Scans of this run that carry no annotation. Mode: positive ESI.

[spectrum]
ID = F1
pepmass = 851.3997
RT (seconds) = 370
| m/z | Relative |
| :-: | :-: |
| 86.1054 | 5 |
| 152.1284 | 6 |
| 185.0997 | 4 |
| 196.0922 | 5 |
| 225.1245 | 4 |
| 280.9969 | 8 |
| 380.1213 | 4 |
| 417.2135 | 4 |
| 435.1704 | 4 |
| 437.0841 | 4 |
| 437.1915 | 100 |
| 438.1390 | 4 |
| 438.1981 | 35 |
| 439.2075 | 10 |
| 440.7364 | 5 |
| 441.1914 | 5 |
| 458.0975 | 4 |
| 506.1466 | 4 |

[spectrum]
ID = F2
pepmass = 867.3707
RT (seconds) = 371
| m/z | Relative |
| :-: | :-: |
| 139.0809 | 4 |
| 159.0081 | 5 |
| 217.1408 | 5 |
| 358.9162 | 5 |
| 383.2009 | 5 |
| 396.7868 | 5 |
| 428.4457 | 4 |
| 437.2129 | 5 |
| 438.2610 | 6 |
| 452.3211 | 5 |
| 453.1673 | 100 |
| 453.2663 | 5 |
| 454.1683 | 27 |
| 455.1703 | 13 |
| 456.1627 | 6 |
| 456.2147 | 5 |
| 500.0428 | 4 |
| 557.1780 | 4 |

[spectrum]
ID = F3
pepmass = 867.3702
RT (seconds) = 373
| m/z | Relative |
| :-: | :-: |
| 60.0457 | 8 |
| 222.8815 | 7 |
| 230.9238 | 7 |
| 267.9339 | 7 |
| 346.1044 | 8 |
| 400.4940 | 8 |
| 437.1938 | 11 |
| 438.1830 | 13 |
| 453.1667 | 100 |
| 454.1695 | 34 |
| 455.1694 | 18 |
| 456.1754 | 7 |
| 460.2574 | 7 |
| 559.2542 | 7 |
| 563.3609 | 8 |
| 573.1174 | 7 |
| 592.9736 | 9 |
| 610.0120 | 8 |

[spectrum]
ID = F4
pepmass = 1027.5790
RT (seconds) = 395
| m/z | Relative |
| :-: | :-: |
| 300.1944 | 8 |
| 359.2253 | 9 |
| 361.2699 | 21 |
| 362.2768 | 14 |
| 385.2729 | 18 |
| 484.2787 | 13 |
| 502.2934 | 59 |
| 503.2971 | 26 |
| 508.2821 | 11 |
| 524.2791 | 9 |
| 525.2744 | 16 |
| 526.2905 | 100 |
| 526.3729 | 8 |
| 527.3000 | 32 |
| 528.2883 | 21 |
| 548.2672 | 13 |
| 660.2236 | 8 |
| 803.3024 | 8 |

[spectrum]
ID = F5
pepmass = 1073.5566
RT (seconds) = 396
| m/z | Relative |
| :-: | :-: |
| 184.0682 | 9 |
| 359.2291 | 9 |
| 389.2407 | 10 |
| 505.2318 | 12 |
| 506.2302 | 10 |
| 544.3400 | 35 |
| 545.3478 | 30 |
| 546.2551 | 19 |
| 546.3456 | 13 |
| 547.2542 | 19 |
| 548.2728 | 100 |
| 549.2739 | 35 |
| 550.2730 | 14 |
| 568.3300 | 19 |
| 569.3397 | 11 |
| 570.2526 | 19 |
| 570.3299 | 14 |
| 590.3203 | 12 |

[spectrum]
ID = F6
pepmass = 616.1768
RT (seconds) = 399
| m/z | Relative |
| :-: | :-: |
| 96.0420 | 12 |
| 137.0630 | 14 |
| 177.1099 | 12 |
| 183.0557 | 11 |
| 223.7431 | 14 |
| 269.1296 | 11 |
| 272.1152 | 12 |
| 282.7762 | 13 |
| 317.1804 | 14 |
| 375.1427 | 14 |
| 427.0937 | 12 |
| 437.1930 | 23 |
| 465.2394 | 12 |
| 503.2892 | 13 |
| 523.1477 | 16 |
| 557.1622 | 14 |
| 558.1631 | 18 |
| 616.1718 | 100 |

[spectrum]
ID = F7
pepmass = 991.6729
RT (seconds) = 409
| m/z | Relative |
| :-: | :-: |
| 104.1095 | 19 |
| 184.0749 | 20 |
| 351.3985 | 6 |
| 371.1669 | 6 |
| 405.1265 | 6 |
| 429.2041 | 6 |
| 478.3311 | 6 |
| 496.3419 | 100 |
| 497.3457 | 28 |
| 498.3430 | 8 |
| 518.3219 | 19 |
| 519.3199 | 8 |
| 534.2686 | 6 |
| 592.9698 | 6 |
| 599.4410 | 11 |
| 759.2526 | 8 |
| 934.5286 | 8 |
| 991.6767 | 36 |

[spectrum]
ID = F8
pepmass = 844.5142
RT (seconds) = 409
| m/z | Relative |
| :-: | :-: |
| 57.0647 | 5 |
| 86.1037 | 5 |
| 104.1088 | 10 |
| 272.1580 | 5 |
| 372.1766 | 4 |
| 441.2968 | 5 |
| 459.2509 | 19 |
| 460.2611 | 5 |
| 496.7777 | 5 |
| 518.2267 | 5 |
| 518.2584 | 4 |
| 518.3209 | 100 |
| 519.3210 | 23 |
| 520.7866 | 6 |
| 521.3265 | 5 |
| 639.3688 | 5 |
| 808.1391 | 5 |
| 810.5482 | 4 |

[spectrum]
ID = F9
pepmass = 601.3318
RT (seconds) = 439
| m/z | Relative |
| :-: | :-: |
| 81.0718 | 10 |
| 95.0879 | 13 |
| 98.9862 | 38 |
| 109.1001 | 15 |
| 141.1703 | 10 |
| 155.0114 | 17 |
| 173.0173 | 15 |
| 185.1862 | 14 |
| 226.1069 | 12 |
| 235.9622 | 11 |
| 246.9890 | 10 |
| 265.2464 | 11 |
| 272.8662 | 13 |
| 314.8829 | 10 |
| 341.3043 | 100 |
| 342.3058 | 45 |
| 365.2138 | 10 |
| 433.2691 | 12 |

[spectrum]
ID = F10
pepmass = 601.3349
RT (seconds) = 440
| m/z | Relative |
| :-: | :-: |
| 85.1160 | 13 |
| 98.9883 | 12 |
| 155.0067 | 18 |
| 161.0098 | 12 |
| 262.0352 | 14 |
| 263.1917 | 13 |
| 267.2674 | 14 |
| 301.1458 | 12 |
| 313.1221 | 13 |
| 327.1739 | 13 |
| 341.3035 | 100 |
| 342.3098 | 24 |
| 348.2602 | 12 |
| 373.1588 | 16 |
| 373.2377 | 12 |
| 409.1691 | 13 |
| 476.0244 | 12 |
| 541.2469 | 14 |

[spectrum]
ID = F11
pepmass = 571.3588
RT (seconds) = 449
| m/z | Relative |
| :-: | :-: |
| 149.0242 | 100 |
| 150.0274 | 17 |
| 184.0737 | 10 |
| 205.0850 | 26 |
| 211.0767 | 11 |
| 236.8836 | 11 |
| 253.0682 | 11 |
| 258.0413 | 10 |
| 279.1579 | 31 |
| 290.2253 | 14 |
| 293.2078 | 26 |
| 294.2044 | 13 |
| 301.1406 | 48 |
| 351.2939 | 11 |
| 367.0096 | 10 |
| 373.2277 | 10 |
| 376.1983 | 11 |
| 465.2222 | 18 |

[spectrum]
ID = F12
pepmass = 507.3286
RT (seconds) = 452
| m/z | Relative |
| :-: | :-: |
| 140.0676 | 16 |
| 142.9476 | 13 |
| 149.0189 | 16 |
| 178.9881 | 12 |
| 183.1204 | 22 |
| 202.9491 | 14 |
| 275.0087 | 14 |
| 280.8977 | 14 |
| 289.1599 | 14 |
| 295.2285 | 17 |
| 301.1334 | 20 |
| 303.2645 | 16 |
| 317.1630 | 14 |
| 367.3243 | 18 |
| 387.9521 | 13 |
| 413.1601 | 13 |
| 422.1869 | 12 |
| 507.3278 | 100 |

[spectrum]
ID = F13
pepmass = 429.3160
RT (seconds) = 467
| m/z | Relative |
| :-: | :-: |
| 107.0858 | 11 |
| 124.0899 | 13 |
| 172.1320 | 15 |
| 177.1651 | 12 |
| 187.1144 | 11 |
| 201.0556 | 10 |
| 224.1948 | 11 |
| 240.0961 | 10 |
| 244.8799 | 13 |
| 291.2682 | 10 |
| 305.2781 | 10 |
| 311.2916 | 10 |
| 318.8671 | 10 |
| 324.3255 | 19 |
| 325.3238 | 10 |
| 373.2270 | 13 |
| 421.1447 | 10 |
| 429.3163 | 100 |

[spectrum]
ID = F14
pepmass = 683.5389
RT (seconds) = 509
| m/z | Relative |
| :-: | :-: |
| 137.0510 | 5 |
| 153.0908 | 5 |
| 243.1425 | 5 |
| 309.1452 | 6 |
| 351.2489 | 33 |
| 352.2500 | 19 |
| 353.2664 | 100 |
| 354.2696 | 27 |
| 355.2158 | 6 |
| 355.2691 | 7 |
| 367.2980 | 5 |
| 373.2121 | 8 |
| 374.2028 | 5 |
| 374.3258 | 6 |
| 410.2263 | 5 |
| 413.2613 | 5 |
| 555.0771 | 5 |
| 640.2966 | 5 |

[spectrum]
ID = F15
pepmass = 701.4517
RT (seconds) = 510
| m/z | Relative |
| :-: | :-: |
| 147.1870 | 9 |
| 184.0744 | 11 |
| 273.0202 | 10 |
| 323.1156 | 9 |
| 327.2257 | 13 |
| 342.6620 | 10 |
| 349.2691 | 11 |
| 350.2752 | 10 |
| 351.2506 | 13 |
| 366.2816 | 9 |
| 371.1632 | 14 |
| 373.2085 | 100 |
| 373.2669 | 22 |
| 374.2186 | 13 |
| 377.2738 | 9 |
| 386.9333 | 9 |
| 611.3666 | 12 |
| 624.4260 | 9 |

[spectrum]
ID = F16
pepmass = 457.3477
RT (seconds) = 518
| m/z | Relative |
| :-: | :-: |
| 111.0820 | 9 |
| 131.0833 | 9 |
| 142.9518 | 9 |
| 145.0318 | 8 |
| 164.9300 | 11 |
| 169.0475 | 11 |
| 181.0436 | 10 |
| 182.0587 | 12 |
| 187.0354 | 10 |
| 235.0803 | 10 |
| 255.0648 | 10 |
| 281.1165 | 8 |
| 281.2232 | 9 |
| 286.1650 | 10 |
| 320.2563 | 10 |
| 359.2547 | 9 |
| 411.2737 | 10 |
| 457.3484 | 100 |

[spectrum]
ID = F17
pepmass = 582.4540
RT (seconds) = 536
| m/z | Relative |
| :-: | :-: |
| 120.0883 | 13 |
| 140.9130 | 14 |
| 164.9309 | 25 |
| 177.1149 | 15 |
| 217.1085 | 11 |
| 234.1367 | 13 |
| 237.0719 | 15 |
| 265.1816 | 12 |
| 272.0459 | 15 |
| 282.3180 | 14 |
| 283.2645 | 100 |
| 284.2625 | 37 |
| 301.1488 | 16 |
| 317.2401 | 16 |
| 322.2768 | 12 |
| 347.1033 | 12 |
| 397.3690 | 15 |
| 541.4312 | 12 |

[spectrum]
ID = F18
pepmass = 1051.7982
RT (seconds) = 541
| m/z | Relative |
| :-: | :-: |
| 170.1170 | 8 |
| 253.1408 | 8 |
| 262.8983 | 7 |
| 264.1535 | 12 |
| 339.2529 | 8 |
| 341.1741 | 8 |
| 404.7859 | 7 |
| 474.1698 | 7 |
| 520.3232 | 9 |
| 537.3938 | 100 |
| 538.3996 | 22 |
| 539.3932 | 25 |
| 540.4147 | 7 |
| 541.2931 | 7 |
| 608.2656 | 7 |
| 701.7488 | 7 |
| 745.5168 | 9 |
| 898.5416 | 9 |

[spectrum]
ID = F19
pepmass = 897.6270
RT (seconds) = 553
| m/z | Relative |
| :-: | :-: |
| 152.1213 | 12 |
| 184.0683 | 10 |
| 195.0972 | 9 |
| 284.8143 | 10 |
| 295.1873 | 10 |
| 348.2938 | 9 |
| 383.2193 | 47 |
| 383.2963 | 12 |
| 384.1944 | 10 |
| 384.2235 | 14 |
| 385.2003 | 10 |
| 385.3160 | 11 |
| 472.3021 | 11 |
| 479.4135 | 10 |
| 537.3948 | 100 |
| 537.5087 | 10 |
| 538.3975 | 45 |
| 539.4095 | 17 |

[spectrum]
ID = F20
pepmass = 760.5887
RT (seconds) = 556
| m/z | Relative |
| :-: | :-: |
| 108.0859 | 8 |
| 151.0394 | 9 |
| 177.1574 | 8 |
| 179.0994 | 11 |
| 184.0735 | 100 |
| 232.1125 | 8 |
| 245.1109 | 9 |
| 247.1104 | 7 |
| 249.1572 | 12 |
| 259.1023 | 7 |
| 372.1567 | 8 |
| 381.3006 | 12 |
| 416.1992 | 9 |
| 445.1419 | 7 |
| 537.4032 | 13 |
| 623.5043 | 9 |
| 707.5105 | 8 |
| 757.3977 | 9 |

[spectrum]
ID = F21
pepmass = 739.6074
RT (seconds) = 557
| m/z | Relative |
| :-: | :-: |
| 95.0881 | 5 |
| 108.0903 | 6 |
| 182.1106 | 6 |
| 184.0770 | 4 |
| 224.0142 | 5 |
| 243.9937 | 5 |
| 312.2932 | 5 |
| 357.1947 | 5 |
| 377.2215 | 4 |
| 381.2978 | 100 |
| 381.3658 | 6 |
| 382.3011 | 25 |
| 382.3413 | 6 |
| 383.2939 | 9 |
| 415.2075 | 5 |
| 419.2964 | 4 |
| 537.3880 | 11 |
| 649.4009 | 5 |

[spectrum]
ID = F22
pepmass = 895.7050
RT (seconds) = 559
| m/z | Relative |
| :-: | :-: |
| 187.1042 | 8 |
| 259.2885 | 9 |
| 263.0084 | 10 |
| 293.1658 | 8 |
| 377.1904 | 9 |
| 379.1960 | 9 |
| 381.2045 | 8 |
| 383.1870 | 11 |
| 383.2837 | 9 |
| 403.3163 | 8 |
| 498.4852 | 9 |
| 537.3939 | 100 |
| 538.3951 | 52 |
| 539.4010 | 13 |
| 669.4148 | 8 |
| 690.8713 | 8 |
| 713.4943 | 8 |
| 801.1589 | 8 |

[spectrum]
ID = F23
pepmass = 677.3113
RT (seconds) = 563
| m/z | Relative |
| :-: | :-: |
| 140.0742 | 20 |
| 148.9797 | 15 |
| 163.1049 | 13 |
| 184.0734 | 15 |
| 221.1204 | 16 |
| 224.0164 | 17 |
| 353.1848 | 16 |
| 359.3041 | 16 |
| 363.2827 | 25 |
| 463.3369 | 13 |
| 492.3956 | 17 |
| 499.4917 | 14 |
| 537.3936 | 100 |
| 538.3951 | 28 |
| 539.3955 | 33 |
| 540.3911 | 15 |
| 556.4133 | 15 |
| 663.4498 | 17 |

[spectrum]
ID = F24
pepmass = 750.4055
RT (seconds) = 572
| m/z | Relative |
| :-: | :-: |
| 177.1152 | 11 |
| 181.1618 | 13 |
| 234.0975 | 13 |
| 236.9958 | 12 |
| 267.2643 | 11 |
| 275.1897 | 13 |
| 360.2171 | 12 |
| 537.3947 | 28 |
| 565.6236 | 12 |
| 644.3085 | 12 |
| 708.0189 | 14 |
| 709.3807 | 100 |
| 710.3761 | 67 |
| 711.2066 | 13 |
| 711.3774 | 64 |
| 712.3897 | 16 |
| 747.5283 | 21 |
| 747.5757 | 17 |

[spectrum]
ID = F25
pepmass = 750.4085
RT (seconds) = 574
| m/z | Relative |
| :-: | :-: |
| 184.0749 | 13 |
| 233.1874 | 13 |
| 237.1794 | 13 |
| 238.1171 | 13 |
| 239.9950 | 15 |
| 241.2006 | 12 |
| 271.0472 | 14 |
| 279.2075 | 18 |
| 318.2043 | 13 |
| 465.2694 | 17 |
| 537.3926 | 26 |
| 539.4019 | 13 |
| 709.3809 | 100 |
| 710.3817 | 57 |
| 711.3793 | 61 |
| 712.3909 | 21 |
| 747.5140 | 29 |
| 748.5198 | 26 |

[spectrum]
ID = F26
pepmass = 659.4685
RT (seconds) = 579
| m/z | Relative |
| :-: | :-: |
| 142.9478 | 13 |
| 148.0882 | 9 |
| 162.1797 | 10 |
| 165.0937 | 9 |
| 173.2084 | 9 |
| 313.2873 | 10 |
| 329.0930 | 9 |
| 333.1296 | 11 |
| 355.0817 | 9 |
| 359.1386 | 9 |
| 371.1413 | 9 |
| 371.2294 | 9 |
| 375.3002 | 10 |
| 537.4117 | 12 |
| 547.1498 | 9 |
| 573.4220 | 9 |
| 587.5598 | 9 |
| 659.4662 | 100 |

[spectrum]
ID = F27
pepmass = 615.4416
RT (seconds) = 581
| m/z | Relative |
| :-: | :-: |
| 95.0044 | 6 |
| 100.1167 | 9 |
| 102.0673 | 7 |
| 143.0185 | 7 |
| 165.0910 | 7 |
| 167.1020 | 7 |
| 185.0834 | 10 |
| 218.1554 | 6 |
| 221.1574 | 7 |
| 291.1907 | 6 |
| 309.2748 | 6 |
| 347.0440 | 6 |
| 385.2918 | 7 |
| 405.3895 | 6 |
| 432.1401 | 7 |
| 611.4299 | 7 |
| 612.3309 | 7 |
| 615.4427 | 100 |

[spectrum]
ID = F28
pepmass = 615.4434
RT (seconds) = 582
| m/z | Relative |
| :-: | :-: |
| 115.0218 | 16 |
| 129.9618 | 15 |
| 162.8589 | 13 |
| 177.1126 | 16 |
| 263.1208 | 12 |
| 286.2700 | 12 |
| 305.1953 | 14 |
| 332.0025 | 12 |
| 361.2553 | 15 |
| 419.0025 | 12 |
| 458.5109 | 12 |
| 469.4938 | 12 |
| 502.3130 | 14 |
| 529.3402 | 12 |
| 537.3740 | 12 |
| 577.3370 | 16 |
| 613.3551 | 13 |
| 615.4428 | 100 |

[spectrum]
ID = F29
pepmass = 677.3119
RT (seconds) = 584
| m/z | Relative |
| :-: | :-: |
| 112.0061 | 11 |
| 146.0826 | 12 |
| 160.1107 | 10 |
| 162.0938 | 10 |
| 165.1117 | 10 |
| 166.1120 | 12 |
| 167.0972 | 11 |
| 213.0858 | 12 |
| 215.1393 | 11 |
| 228.1113 | 11 |
| 274.0237 | 12 |
| 321.1685 | 10 |
| 341.2000 | 11 |
| 445.3730 | 11 |
| 477.3569 | 11 |
| 537.3939 | 100 |
| 538.3966 | 35 |
| 539.4024 | 24 |

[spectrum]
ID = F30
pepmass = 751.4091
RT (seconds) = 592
| m/z | Relative |
| :-: | :-: |
| 98.1101 | 16 |
| 115.0879 | 14 |
| 146.9897 | 13 |
| 238.1139 | 12 |
| 267.0107 | 12 |
| 318.2502 | 14 |
| 385.2679 | 14 |
| 421.2921 | 12 |
| 447.4601 | 13 |
| 474.3646 | 13 |
| 537.3931 | 31 |
| 538.3990 | 20 |
| 577.5756 | 13 |
| 709.3787 | 100 |
| 710.3813 | 27 |
| 710.4749 | 12 |
| 711.3748 | 43 |
| 712.3796 | 39 |

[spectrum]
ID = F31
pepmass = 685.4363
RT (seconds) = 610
| m/z | Relative |
| :-: | :-: |
| 101.0618 | 12 |
| 109.0781 | 10 |
| 137.1378 | 11 |
| 177.1125 | 12 |
| 179.1101 | 11 |
| 189.1241 | 12 |
| 194.9888 | 12 |
| 237.1130 | 11 |
| 293.2054 | 12 |
| 315.2326 | 12 |
| 319.2866 | 12 |
| 329.1596 | 12 |
| 353.2600 | 12 |
| 365.1838 | 12 |
| 375.2678 | 14 |
| 387.1845 | 12 |
| 519.3308 | 11 |
| 685.4292 | 100 |

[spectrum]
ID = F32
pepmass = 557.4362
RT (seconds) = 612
| m/z | Relative |
| :-: | :-: |
| 105.0693 | 12 |
| 207.0241 | 10 |
| 226.1751 | 11 |
| 231.0960 | 9 |
| 245.0654 | 10 |
| 265.1785 | 9 |
| 269.1521 | 9 |
| 283.2507 | 9 |
| 289.1424 | 9 |
| 295.1322 | 9 |
| 369.1677 | 13 |
| 376.0398 | 10 |
| 397.3137 | 9 |
| 418.3553 | 9 |
| 419.2991 | 11 |
| 421.1287 | 10 |
| 498.8213 | 12 |
| 557.4347 | 100 |

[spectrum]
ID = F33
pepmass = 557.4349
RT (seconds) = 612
| m/z | Relative |
| :-: | :-: |
| 112.0563 | 11 |
| 123.1180 | 10 |
| 124.0876 | 10 |
| 137.0835 | 11 |
| 177.0856 | 13 |
| 179.1044 | 9 |
| 184.8847 | 14 |
| 261.0701 | 10 |
| 263.1362 | 10 |
| 275.1197 | 9 |
| 284.8080 | 11 |
| 315.1859 | 10 |
| 360.0500 | 10 |
| 389.2986 | 10 |
| 499.4110 | 10 |
| 513.4346 | 9 |
| 555.3891 | 15 |
| 557.4396 | 100 |

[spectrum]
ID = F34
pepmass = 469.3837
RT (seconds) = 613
| m/z | Relative |
| :-: | :-: |
| 109.1034 | 14 |
| 110.0912 | 11 |
| 133.0914 | 18 |
| 149.1299 | 12 |
| 171.0798 | 12 |
| 191.1134 | 12 |
| 195.8359 | 11 |
| 213.1838 | 15 |
| 215.1794 | 15 |
| 219.1075 | 17 |
| 240.1051 | 15 |
| 242.1640 | 12 |
| 348.9496 | 13 |
| 353.1582 | 16 |
| 387.2579 | 13 |
| 393.3212 | 12 |
| 408.2036 | 13 |
| 469.3834 | 100 |

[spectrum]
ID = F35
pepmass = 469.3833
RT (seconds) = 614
| m/z | Relative |
| :-: | :-: |
| 84.9982 | 9 |
| 121.0963 | 9 |
| 125.0857 | 9 |
| 135.0082 | 15 |
| 181.1555 | 11 |
| 203.1773 | 10 |
| 225.0551 | 9 |
| 233.0634 | 9 |
| 254.1400 | 10 |
| 271.0425 | 11 |
| 299.1125 | 10 |
| 305.0202 | 10 |
| 351.1766 | 9 |
| 373.3641 | 9 |
| 385.1826 | 14 |
| 466.3181 | 9 |
| 467.5284 | 14 |
| 469.3829 | 100 |

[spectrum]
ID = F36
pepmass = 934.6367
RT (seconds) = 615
| m/z | Relative |
| :-: | :-: |
| 141.1727 | 18 |
| 259.1680 | 22 |
| 321.0254 | 18 |
| 415.1728 | 55 |
| 472.2369 | 31 |
| 527.2964 | 100 |
| 528.3728 | 18 |
| 581.2359 | 43 |
| 583.2203 | 20 |
| 583.3525 | 18 |
| 619.2819 | 19 |
| 637.2994 | 39 |
| 638.3090 | 25 |
| 639.4224 | 20 |
| 693.3600 | 38 |
| 694.3667 | 33 |
| 731.4080 | 29 |
| 749.4290 | 39 |

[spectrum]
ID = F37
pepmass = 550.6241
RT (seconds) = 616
| m/z | Relative |
| :-: | :-: |
| 81.0664 | 11 |
| 110.0746 | 13 |
| 118.0839 | 11 |
| 124.0855 | 13 |
| 131.0902 | 13 |
| 133.0846 | 13 |
| 178.9875 | 13 |
| 217.0411 | 21 |
| 254.1409 | 12 |
| 272.1048 | 13 |
| 302.1914 | 11 |
| 315.1898 | 13 |
| 315.2603 | 12 |
| 329.2008 | 14 |
| 343.2240 | 12 |
| 402.3375 | 12 |
| 457.3616 | 16 |
| 550.6289 | 100 |

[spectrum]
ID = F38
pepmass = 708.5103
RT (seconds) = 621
| m/z | Relative |
| :-: | :-: |
| 158.9655 | 9 |
| 217.0682 | 8 |
| 439.2022 | 10 |
| 495.2700 | 45 |
| 496.2652 | 9 |
| 496.2741 | 11 |
| 497.2831 | 9 |
| 551.3323 | 100 |
| 552.3293 | 37 |
| 607.3911 | 69 |
| 607.4492 | 11 |
| 608.3953 | 42 |
| 609.3988 | 10 |
| 663.4550 | 83 |
| 664.3808 | 9 |
| 664.4619 | 41 |
| 665.4669 | 12 |
| 708.5061 | 12 |

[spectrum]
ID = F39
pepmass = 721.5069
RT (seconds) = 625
| m/z | Relative |
| :-: | :-: |
| 495.2683 | 31 |
| 496.2639 | 16 |
| 551.3307 | 55 |
| 552.3292 | 12 |
| 553.3365 | 9 |
| 578.4465 | 6 |
| 607.3904 | 63 |
| 607.4896 | 7 |
| 608.3907 | 19 |
| 609.3972 | 7 |
| 663.4526 | 52 |
| 664.4575 | 25 |
| 665.4528 | 8 |
| 665.4863 | 8 |
| 685.4370 | 100 |
| 685.5236 | 9 |
| 686.4424 | 13 |
| 719.5040 | 6 |

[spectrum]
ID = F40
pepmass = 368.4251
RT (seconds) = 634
| m/z | Relative |
| :-: | :-: |
| 95.0840 | 22 |
| 99.0476 | 15 |
| 107.0819 | 12 |
| 123.8821 | 13 |
| 133.0940 | 13 |
| 162.8031 | 11 |
| 165.0555 | 11 |
| 175.2103 | 11 |
| 182.1584 | 13 |
| 185.9989 | 14 |
| 196.1731 | 15 |
| 210.0815 | 12 |
| 219.1551 | 12 |
| 232.8916 | 11 |
| 241.1110 | 12 |
| 286.8285 | 11 |
| 289.9138 | 14 |
| 368.4226 | 100 |

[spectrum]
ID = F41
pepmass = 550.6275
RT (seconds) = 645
| m/z | Relative |
| :-: | :-: |
| 116.0538 | 10 |
| 129.1021 | 9 |
| 197.0790 | 10 |
| 239.2964 | 12 |
| 247.0862 | 9 |
| 284.0847 | 9 |
| 285.2887 | 10 |
| 296.3289 | 11 |
| 298.0423 | 9 |
| 315.1868 | 11 |
| 334.7063 | 13 |
| 353.2750 | 10 |
| 431.1661 | 10 |
| 433.0959 | 9 |
| 466.2861 | 11 |
| 497.2868 | 11 |
| 547.4664 | 10 |
| 550.6270 | 100 |

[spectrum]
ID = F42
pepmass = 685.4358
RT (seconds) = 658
| m/z | Relative |
| :-: | :-: |
| 118.9087 | 12 |
| 167.0152 | 15 |
| 229.1455 | 11 |
| 253.2804 | 11 |
| 255.1662 | 15 |
| 259.1284 | 11 |
| 265.1629 | 12 |
| 283.1529 | 12 |
| 284.9836 | 11 |
| 315.7592 | 11 |
| 420.2612 | 13 |
| 427.0367 | 15 |
| 602.4953 | 11 |
| 648.9040 | 12 |
| 650.5609 | 11 |
| 670.0370 | 13 |
| 683.5790 | 18 |
| 685.4350 | 100 |

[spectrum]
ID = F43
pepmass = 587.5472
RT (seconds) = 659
| m/z | Relative |
| :-: | :-: |
| 118.9761 | 9 |
| 131.0385 | 13 |
| 174.0602 | 9 |
| 181.1035 | 9 |
| 187.0935 | 11 |
| 220.1161 | 10 |
| 244.7832 | 9 |
| 247.1588 | 11 |
| 251.1656 | 10 |
| 306.2771 | 11 |
| 363.2198 | 11 |
| 403.1811 | 9 |
| 419.3211 | 9 |
| 427.1523 | 10 |
| 459.3255 | 15 |
| 585.4531 | 18 |
| 585.4938 | 10 |
| 587.5494 | 100 |

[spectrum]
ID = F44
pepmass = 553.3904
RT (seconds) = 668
| m/z | Relative |
| :-: | :-: |
| 101.0700 | 6 |
| 134.0684 | 5 |
| 140.0748 | 6 |
| 246.1129 | 5 |
| 247.9593 | 5 |
| 254.2560 | 6 |
| 263.2005 | 6 |
| 269.8709 | 6 |
| 298.3463 | 8 |
| 301.1810 | 5 |
| 311.2841 | 7 |
| 313.1797 | 100 |
| 314.1853 | 19 |
| 316.1800 | 5 |
| 550.6294 | 42 |
| 551.3464 | 9 |
| 551.6268 | 17 |
| 553.3878 | 26 |

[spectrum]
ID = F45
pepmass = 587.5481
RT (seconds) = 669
| m/z | Relative |
| :-: | :-: |
| 189.1243 | 6 |
| 206.0903 | 7 |
| 216.9248 | 7 |
| 236.9348 | 6 |
| 237.1031 | 6 |
| 241.3026 | 6 |
| 266.2288 | 6 |
| 276.0546 | 7 |
| 290.0495 | 6 |
| 293.1622 | 6 |
| 321.1670 | 6 |
| 351.2271 | 7 |
| 372.9900 | 6 |
| 471.3468 | 7 |
| 495.1309 | 7 |
| 585.4522 | 8 |
| 585.5076 | 8 |
| 587.5480 | 100 |

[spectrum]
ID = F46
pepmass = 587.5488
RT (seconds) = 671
| m/z | Relative |
| :-: | :-: |
| 107.9635 | 7 |
| 158.9711 | 7 |
| 181.0846 | 7 |
| 235.1485 | 8 |
| 255.0553 | 6 |
| 283.0944 | 9 |
| 316.9615 | 7 |
| 389.2598 | 7 |
| 419.3493 | 8 |
| 421.3014 | 7 |
| 455.1851 | 7 |
| 499.4402 | 7 |
| 529.4797 | 7 |
| 533.6674 | 7 |
| 544.4670 | 7 |
| 584.3808 | 7 |
| 585.5132 | 9 |
| 587.5500 | 100 |

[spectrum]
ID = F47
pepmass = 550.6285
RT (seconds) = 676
| m/z | Relative |
| :-: | :-: |
| 99.0952 | 10 |
| 102.0916 | 10 |
| 111.0803 | 10 |
| 120.9921 | 11 |
| 124.0915 | 12 |
| 137.0584 | 12 |
| 137.0980 | 11 |
| 156.1041 | 10 |
| 175.0368 | 11 |
| 237.7677 | 11 |
| 240.1337 | 13 |
| 247.0864 | 10 |
| 308.1230 | 13 |
| 309.2371 | 11 |
| 322.2739 | 11 |
| 507.4857 | 12 |
| 518.5026 | 10 |
| 550.6276 | 100 |

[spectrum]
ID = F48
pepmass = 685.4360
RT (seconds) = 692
| m/z | Relative |
| :-: | :-: |
| 123.0407 | 12 |
| 133.0873 | 16 |
| 153.1283 | 16 |
| 200.8533 | 12 |
| 225.8923 | 12 |
| 288.7747 | 13 |
| 295.1806 | 13 |
| 343.1528 | 13 |
| 343.2228 | 15 |
| 402.2430 | 14 |
| 503.2229 | 12 |
| 517.4623 | 12 |
| 549.3632 | 12 |
| 559.5467 | 14 |
| 601.1591 | 14 |
| 622.4679 | 14 |
| 683.3521 | 14 |
| 685.4330 | 100 |

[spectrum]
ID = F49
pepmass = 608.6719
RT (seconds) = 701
| m/z | Relative |
| :-: | :-: |
| 128.1466 | 13 |
| 135.0070 | 12 |
| 138.0706 | 15 |
| 247.8344 | 13 |
| 282.3157 | 100 |
| 283.3188 | 26 |
| 305.2345 | 13 |
| 309.3148 | 15 |
| 340.1554 | 14 |
| 345.1915 | 13 |
| 423.2872 | 13 |
| 429.1680 | 14 |
| 455.4942 | 21 |
| 492.5346 | 13 |
| 520.5829 | 42 |
| 521.5835 | 17 |
| 522.6088 | 13 |
| 608.6630 | 15 |

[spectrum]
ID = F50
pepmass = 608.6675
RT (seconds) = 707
| m/z | Relative |
| :-: | :-: |
| 114.1258 | 19 |
| 175.1336 | 22 |
| 197.0742 | 20 |
| 282.3128 | 100 |
| 283.3198 | 45 |
| 284.3219 | 21 |
| 289.0270 | 19 |
| 296.3275 | 37 |
| 310.3045 | 22 |
| 329.1537 | 20 |
| 338.1291 | 23 |
| 353.1583 | 21 |
| 371.2249 | 19 |
| 385.1680 | 21 |
| 520.5835 | 30 |
| 538.5898 | 33 |
| 605.4242 | 19 |
| 608.6765 | 20 |

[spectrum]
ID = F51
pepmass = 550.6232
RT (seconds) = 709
| m/z | Relative |
| :-: | :-: |
| 90.9753 | 12 |
| 98.9247 | 12 |
| 183.0254 | 12 |
| 193.0086 | 12 |
| 196.1390 | 11 |
| 237.0530 | 15 |
| 247.2041 | 12 |
| 256.8156 | 13 |
| 264.1042 | 11 |
| 286.0537 | 11 |
| 288.1420 | 13 |
| 323.1367 | 13 |
| 369.1897 | 13 |
| 371.1478 | 12 |
| 392.1942 | 13 |
| 483.3717 | 11 |
| 548.3611 | 11 |
| 550.6262 | 100 |

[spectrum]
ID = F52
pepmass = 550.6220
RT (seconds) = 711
| m/z | Relative |
| :-: | :-: |
| 97.0981 | 11 |
| 107.0544 | 10 |
| 113.1357 | 11 |
| 163.0938 | 10 |
| 184.8932 | 10 |
| 217.0400 | 11 |
| 218.9330 | 10 |
| 242.2837 | 10 |
| 253.0981 | 11 |
| 288.1511 | 11 |
| 299.3561 | 13 |
| 315.1811 | 10 |
| 341.1315 | 11 |
| 417.3573 | 12 |
| 420.2211 | 14 |
| 432.0263 | 10 |
| 485.4001 | 13 |
| 550.6193 | 100 |

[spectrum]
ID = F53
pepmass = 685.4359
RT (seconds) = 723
| m/z | Relative |
| :-: | :-: |
| 97.1086 | 16 |
| 127.1490 | 14 |
| 151.1103 | 14 |
| 158.9731 | 16 |
| 166.0913 | 15 |
| 181.0841 | 15 |
| 189.0502 | 13 |
| 195.9782 | 16 |
| 223.8768 | 18 |
| 249.1307 | 14 |
| 304.2235 | 13 |
| 325.1705 | 13 |
| 326.1642 | 14 |
| 381.0445 | 14 |
| 487.3188 | 14 |
| 518.3209 | 13 |
| 683.4362 | 17 |
| 685.4333 | 100 |

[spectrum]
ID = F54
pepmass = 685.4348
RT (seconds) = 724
| m/z | Relative |
| :-: | :-: |
| 167.0284 | 16 |
| 195.1062 | 11 |
| 221.0049 | 12 |
| 232.0256 | 12 |
| 285.1319 | 14 |
| 293.0677 | 13 |
| 313.1760 | 14 |
| 317.2911 | 15 |
| 319.1670 | 14 |
| 329.1339 | 12 |
| 357.1411 | 11 |
| 405.1515 | 12 |
| 433.3042 | 15 |
| 556.9788 | 12 |
| 609.4941 | 12 |
| 683.4835 | 14 |
| 683.5875 | 16 |
| 685.4417 | 100 |

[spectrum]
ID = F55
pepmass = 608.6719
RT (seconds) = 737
| m/z | Relative |
| :-: | :-: |
| 82.9444 | 17 |
| 126.1384 | 17 |
| 158.8060 | 24 |
| 164.0829 | 17 |
| 258.7293 | 17 |
| 268.2973 | 28 |
| 270.3124 | 20 |
| 277.0802 | 17 |
| 282.3145 | 100 |
| 283.3184 | 36 |
| 285.0851 | 17 |
| 296.1659 | 20 |
| 301.1125 | 22 |
| 326.3057 | 20 |
| 454.4992 | 24 |
| 520.5846 | 35 |
| 521.5822 | 24 |
| 608.6749 | 56 |

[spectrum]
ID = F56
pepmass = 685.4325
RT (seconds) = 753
| m/z | Relative |
| :-: | :-: |
| 162.0174 | 11 |
| 169.0501 | 9 |
| 282.1239 | 11 |
| 287.1847 | 11 |
| 293.1952 | 11 |
| 349.2133 | 10 |
| 354.3247 | 9 |
| 371.2133 | 10 |
| 373.1499 | 10 |
| 383.1536 | 10 |
| 404.9330 | 10 |
| 421.3157 | 10 |
| 458.8800 | 12 |
| 467.2984 | 11 |
| 515.0530 | 10 |
| 637.5180 | 11 |
| 656.4835 | 10 |
| 685.4357 | 100 |

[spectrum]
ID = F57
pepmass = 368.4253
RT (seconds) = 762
| m/z | Relative |
| :-: | :-: |
| 80.9487 | 9 |
| 95.0823 | 10 |
| 105.0737 | 11 |
| 107.0883 | 9 |
| 111.0428 | 9 |
| 166.1636 | 9 |
| 181.0873 | 10 |
| 184.8922 | 9 |
| 193.1175 | 9 |
| 227.1461 | 10 |
| 230.1187 | 10 |
| 244.2174 | 10 |
| 257.0817 | 9 |
| 268.2733 | 11 |
| 312.1704 | 8 |
| 324.3286 | 14 |
| 325.3237 | 11 |
| 368.4242 | 100 |

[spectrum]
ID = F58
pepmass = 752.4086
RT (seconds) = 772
| m/z | Relative |
| :-: | :-: |
| 124.0906 | 17 |
| 195.1035 | 13 |
| 232.8956 | 15 |
| 257.1171 | 15 |
| 284.9676 | 13 |
| 294.1748 | 16 |
| 369.2918 | 14 |
| 414.9409 | 14 |
| 442.4012 | 13 |
| 527.4094 | 13 |
| 545.3821 | 13 |
| 685.4570 | 13 |
| 709.3802 | 100 |
| 710.3878 | 63 |
| 711.3786 | 58 |
| 712.3823 | 24 |
| 748.8684 | 18 |
| 749.0468 | 13 |

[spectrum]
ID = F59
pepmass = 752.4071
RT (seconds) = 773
| m/z | Relative |
| :-: | :-: |
| 90.9759 | 19 |
| 91.0575 | 14 |
| 206.8992 | 13 |
| 219.0869 | 16 |
| 311.1356 | 13 |
| 315.1950 | 15 |
| 349.2267 | 13 |
| 417.1019 | 13 |
| 445.2529 | 14 |
| 498.2954 | 13 |
| 546.8825 | 14 |
| 550.4538 | 13 |
| 709.3798 | 100 |
| 710.3877 | 42 |
| 711.3820 | 85 |
| 711.4467 | 19 |
| 712.3958 | 47 |
| 750.5482 | 36 |

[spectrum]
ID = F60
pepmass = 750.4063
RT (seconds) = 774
| m/z | Relative |
| :-: | :-: |
| 133.1054 | 12 |
| 165.0861 | 10 |
| 187.0386 | 10 |
| 198.8662 | 10 |
| 200.9037 | 13 |
| 213.0189 | 10 |
| 251.0073 | 10 |
| 269.8702 | 10 |
| 276.1235 | 10 |
| 341.7985 | 12 |
| 427.2372 | 10 |
| 654.3069 | 14 |
| 709.3804 | 100 |
| 710.3803 | 66 |
| 711.3818 | 83 |
| 712.3796 | 21 |
| 746.8297 | 12 |
| 748.8276 | 10 |

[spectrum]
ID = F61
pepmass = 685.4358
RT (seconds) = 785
| m/z | Relative |
| :-: | :-: |
| 83.0639 | 9 |
| 140.0657 | 10 |
| 216.9268 | 18 |
| 217.1919 | 9 |
| 242.9522 | 9 |
| 249.1916 | 9 |
| 262.0880 | 9 |
| 290.9485 | 9 |
| 355.2505 | 9 |
| 398.1961 | 9 |
| 421.2168 | 9 |
| 432.1801 | 9 |
| 488.3445 | 9 |
| 585.4111 | 9 |
| 682.4373 | 14 |
| 683.4222 | 19 |
| 683.5467 | 12 |
| 685.4374 | 100 |

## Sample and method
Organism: Mus musculus
Acquired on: maXis
Health: healthy
Extract: methanol-water (1:1)
Genotype: germ free
Method: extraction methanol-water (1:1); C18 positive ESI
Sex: female
Project: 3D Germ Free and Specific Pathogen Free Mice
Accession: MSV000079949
